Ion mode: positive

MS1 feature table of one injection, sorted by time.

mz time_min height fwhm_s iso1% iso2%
508.983 3.35 8.1e1 5 26 45
546.027 3.35 6.5e1 5 53 -
351.098 3.35 6.0e1 2 - -
706.106 3.35 4.8e1 3 - -
705.933 3.35 4.1e1 4 - -
425.034 3.36 4.9e1 5 - -
193.085 3.37 1.7e2 3 - -
922.187 3.37 1.6e2 2 - -
161.060 3.37 1.0e2 3 - -
475.074 3.37 5.8e1 3 - -
297.077 3.40 4.2e1 4 - -
119.958 3.40 3.6e1 9 - -
147.937 3.42 5.0e1 5 - -
249.086 3.43 1.9e2 3 - -
145.955 3.43 1.2e2 8 - -
182.963 3.43 6.7e1 10 - -
125.966 3.43 6.5e1 11 - -
465.109 3.43 6.6e1 4 - -
177.056 3.43 4.7e1 6 - -
116.965 3.44 4.4e1 6 - -
439.156 3.44 4.1e1 5 - -
186.981 3.46 6.4e1 5 - -
133.975 3.46 4.8e1 20 - -
158.962 3.47 1.5e2 26 - -
141.959 3.47 1.1e2 12 - -
113.965 3.47 1.0e2 35 - -
140.952 3.47 8.3e1 12 - -
457.110 3.47 7.1e1 4 - -
142.991 3.47 5.0e1 18 - -
337.138 3.47 4.9e1 2 - -
130.968 3.47 4.3e1 9 - -
137.965 3.48 5.8e1 31 - -
114.960 3.48 5.5e1 22 - -
193.049 3.48 1.5e2 3 - -
355.099 3.48 7.1e1 2 - -
667.083 3.49 1.6e2 6 - -
546.054 3.49 1.4e2 3 - -
785.177 3.49 1.1e2 2 - -
548.046 3.49 8.4e1 3 - -
811.129 3.49 7.8e1 3 - -
